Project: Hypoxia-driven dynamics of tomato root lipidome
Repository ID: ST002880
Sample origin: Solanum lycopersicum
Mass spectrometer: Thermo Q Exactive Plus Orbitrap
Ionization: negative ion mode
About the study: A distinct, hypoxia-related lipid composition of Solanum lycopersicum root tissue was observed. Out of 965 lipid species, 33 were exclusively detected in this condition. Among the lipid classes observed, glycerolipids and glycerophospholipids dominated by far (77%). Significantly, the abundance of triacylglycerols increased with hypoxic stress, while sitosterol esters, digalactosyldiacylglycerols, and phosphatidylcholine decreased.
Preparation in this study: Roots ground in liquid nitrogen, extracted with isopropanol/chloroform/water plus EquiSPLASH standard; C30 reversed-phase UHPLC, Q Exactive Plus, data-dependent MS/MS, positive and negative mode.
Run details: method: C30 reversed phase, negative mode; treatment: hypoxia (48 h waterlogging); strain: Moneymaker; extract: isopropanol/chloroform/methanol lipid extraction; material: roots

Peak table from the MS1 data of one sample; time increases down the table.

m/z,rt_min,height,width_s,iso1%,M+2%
540.1169,1.33,7.4e4,24,-,-
442.1967,1.33,7.4e4,18,-,-
324.0305,1.33,6.9e4,16,-,-
328.0045,1.36,8.1e4,14,-,-
275.1687,1.36,6.7e4,34,-,-
112.9884,1.39,1.4e5,56,-,-
179.1862,1.39,1.3e5,11,-,-
150.9153,1.39,6.7e4,41,-,-
163.0391,1.39,5.5e4,75,-,-
146.9221,1.41,5.4e5,16,-,-
309.1745,1.41,5.1e5,10,-,-
293.1010,1.41,1.8e5,18,-,-
194.0352,1.41,1.3e5,610,-,-
198.9217,1.41,1.2e5,40,-,-
279.0336,1.41,7.4e4,14,-,-
179.1003,1.44,1.5e5,10,-,-
262.0304,1.44,8.4e4,14,-,-
125.0232,1.44,5.8e4,11,-,-
190.9276,1.47,2.4e5,148,-,-
253.1809,1.47,7.2e4,42,-,-
305.0490,1.47,5.8e4,18,-,-
237.1495,1.49,6.9e5,22,17,-
146.9223,1.49,5.4e5,259,7,-
325.0589,1.49,4.1e5,21,21,12
115.9591,1.49,1.8e5,10,-,-
115.9149,1.49,1.7e5,24,-,-
454.1304,1.49,1.6e5,26,-,-
182.9878,1.49,1.3e5,136,-,-
144.9784,1.49,1.1e5,27,-,-
116.9324,1.49,1.0e5,22,-,-
303.0481,1.49,8.5e4,14,-,-
116.9677,1.49,8.5e4,19,-,-
191.9188,1.49,6.9e4,61,-,-
144.9310,1.49,6.2e4,19,-,-
660.3433,1.49,5.9e4,13,-,-
132.9719,1.49,5.6e4,16,-,-
257.0487,1.52,5.8e5,19,-,-
396.0884,1.52,9.5e4,13,-,-
161.9345,1.52,9.1e4,46,-,-
325.2386,1.52,8.4e4,29,-,-
157.1224,1.52,5.9e4,16,-,-
173.9253,1.55,6.5e5,21,-,-
115.8786,1.55,2.0e5,18,-,-
286.0517,1.55,1.4e5,8,-,-
162.9302,1.55,1.1e5,26,-,-
129.9352,1.55,8.3e4,10,-,-
241.9135,1.55,6.6e4,26,-,-
302.0465,1.57,4.0e5,19,-,-
258.0566,1.57,7.5e4,16,-,-
421.2268,1.60,3.0e5,11,28,-
134.9206,1.60,2.7e5,26,-,-
249.9781,1.60,1.3e5,112,-,-
481.2021,1.60,1.2e5,13,-,-
115.9133,1.60,9.3e4,30,-,-
174.9254,1.60,8.9e4,21,-,-
150.9334,1.60,8.7e4,175,-,-
346.0727,1.60,7.1e4,18,-,-
542.1039,1.60,6.7e4,19,-,-
158.8922,1.60,6.6e4,35,-,-
206.8827,1.60,6.0e4,77,-,-
132.9162,1.60,5.5e4,26,-,-
130.9277,1.63,5.1e5,27,-,-
353.2007,1.63,3.5e5,10,17,-
117.9239,1.63,3.4e5,27,-,-
267.1967,1.63,8.0e4,21,-,-
317.1330,1.65,2.3e5,21,23,-
206.9722,1.65,1.9e5,46,-,-
146.9377,1.65,1.5e5,88,-,-
222.8778,1.65,1.2e5,40,-,-
100.9649,1.65,7.0e4,40,-,-
115.9077,1.65,6.6e4,42,-,-
200.9189,1.65,6.2e4,38,-,-
334.8238,1.65,6.1e4,11,-,-
115.9318,1.65,6.0e4,59,-,-
116.9147,1.65,5.9e4,16,-,-
395.1713,1.68,5.8e5,37,-,-
235.9259,1.68,4.8e5,123,-,-
271.0645,1.68,3.6e5,21,-,-
180.9726,1.68,3.3e5,48,-,-
342.8551,1.68,3.3e5,49,-,-
441.1959,1.68,3.1e5,29,-,-
128.9273,1.68,2.9e5,34,-,-
341.8574,1.68,2.8e5,45,-,-
351.2213,1.68,2.6e5,10,-,-
115.8794,1.68,2.5e5,16,-,-
316.0621,1.68,2.2e5,21,16,-
101.9227,1.68,2.2e5,30,-,-
395.1903,1.68,1.8e5,29,-,-
154.9732,1.68,1.3e5,49,-,-
277.1447,1.68,1.2e5,26,-,-
116.8867,1.68,1.2e5,43,-,-
352.0931,1.68,9.0e4,21,-,-
115.9263,1.68,8.3e4,24,-,-
143.9357,1.68,7.7e4,116,-,-
415.2243,1.68,7.6e4,21,-,-
219.8783,1.68,7.3e4,48,-,-
215.1285,1.68,7.1e4,21,-,-
223.0455,1.68,6.9e4,32,-,-
392.2446,1.68,6.9e4,8,-,-
490.7860,1.68,6.3e4,37,-,-
116.0340,1.68,6.2e4,38,-,-
299.2230,1.71,8.7e4,14,-,-
228.9939,1.71,7.3e4,56,-,-
314.8609,1.71,6.8e4,61,-,-
557.1570,1.71,5.6e4,11,-,-
207.9307,1.71,5.6e4,46,-,-
112.0027,1.71,5.6e4,48,-,-
562.3153,1.73,2.2e5,30,-,-
397.2268,1.73,1.8e5,8,-,-
144.9163,1.73,1.5e5,27,-,-
134.9265,1.73,1.2e5,73,-,-
243.1965,1.73,1.1e5,77,-,-
193.9310,1.73,1.0e5,33,-,-
216.8792,1.73,8.6e4,38,-,-
132.8722,1.73,7.3e4,92,-,-
292.1638,1.73,6.0e4,26,-,-
171.1382,1.73,5.8e4,19,-,-
241.1807,1.73,5.7e4,35,-,-
291.1971,1.76,2.1e5,22,30,-
415.3182,1.76,7.8e4,26,-,-
303.1539,1.76,6.7e4,19,-,-
102.9401,1.76,5.9e4,93,-,-
103.9299,1.76,5.8e4,57,-,-
115.8780,1.79,2.0e5,30,-,-
170.8324,1.79,1.7e5,6,-,-
315.2542,1.79,1.5e5,32,-,-
340.8596,1.79,1.4e5,51,-,-
229.1807,1.79,1.1e5,35,-,-
178.9769,1.79,9.3e4,51,-,-
102.9364,1.79,7.4e4,38,-,-
225.8970,1.79,6.8e4,30,-,-
335.1501,1.79,6.7e4,29,-,-
100.8990,1.79,5.7e4,88,-,-
147.9201,1.81,4.8e5,53,-,-
351.0907,1.81,4.1e5,22,-,-
148.9177,1.81,3.5e5,360,-,-
295.2279,1.81,3.1e5,32,21,-
115.9151,1.81,2.5e5,27,-,-
101.9227,1.81,2.3e5,258,-,-
291.1604,1.81,2.2e5,29,-,-
158.9675,1.81,1.5e5,30,-,-
144.8652,1.81,1.4e5,72,-,-
423.2758,1.81,1.1e5,8,-,-
343.8529,1.81,1.1e5,37,-,-
116.9309,1.81,1.1e5,51,-,-
115.9249,1.81,9.8e4,89,-,-
195.0656,1.81,5.5e4,14,-,-
309.1745,1.84,4.3e5,19,-,-
474.2626,1.84,2.9e5,27,34,-
190.9205,1.84,2.1e5,185,-,-
151.9878,1.84,1.7e5,169,-,-
380.0934,1.84,1.1e5,21,-,-
393.2494,1.84,7.1e4,27,-,-
165.0399,1.84,6.2e4,16,-,-
131.9144,1.87,5.3e5,113,12,-
115.9596,1.87,2.6e5,37,17,-
115.9236,1.87,2.5e5,485,-,-
215.8455,1.87,1.8e5,163,-,-
116.9315,1.87,1.5e5,519,-,-
144.9790,1.87,1.4e5,27,-,-
116.9679,1.87,1.3e5,26,-,-
158.9826,1.87,1.3e5,19,-,-
132.9719,1.87,7.6e4,38,-,-
115.9405,1.87,7.4e4,83,-,-
563.3189,1.87,6.8e4,35,-,-
144.9283,1.89,1.6e5,237,-,-
159.0389,1.89,1.2e5,32,-,-
183.0113,1.89,7.9e4,19,-,-
164.8945,1.89,6.1e4,22,-,-
263.1655,1.89,5.6e4,13,-,-
130.9277,1.92,5.5e5,14,-,-
426.2653,1.92,4.1e5,32,33,-
472.2704,1.92,3.4e5,16,27,-
160.9174,1.92,3.0e5,27,-,-
102.9305,1.92,2.9e5,62,-,-
299.1501,1.92,2.5e5,22,16,-
297.1709,1.92,2.0e5,26,-,-
144.9168,1.92,1.7e5,30,-,-
339.2332,1.92,1.3e5,29,-,-
281.1760,1.92,7.5e4,24,-,-
411.0501,1.92,7.3e4,21,-,-
413.0507,1.92,7.0e4,19,-,-
112.9978,1.92,6.5e4,35,-,-
115.9066,1.92,6.1e4,40,-,-
221.1543,1.95,6.5e5,22,17,-
360.9736,1.95,2.5e5,26,-,-
312.9711,1.95,1.5e5,26,-,-
314.9681,1.95,1.5e5,27,-,-
346.1450,1.95,7.9e4,14,-,-
115.9156,1.97,2.6e5,37,-,-
358.9765,1.97,2.4e5,27,-,-
112.9804,1.97,1.0e5,77,-,-
116.8853,1.97,9.8e4,26,-,-
132.9792,1.97,5.7e4,18,-,-
108.9328,1.97,5.6e4,69,-,-
116.9230,2.00,1.0e5,45,-,-
362.9706,2.00,7.6e4,26,-,-
116.9691,2.03,7.8e4,19,-,-
438.1357,2.03,7.4e4,10,-,-
101.9287,2.03,6.5e4,89,-,-
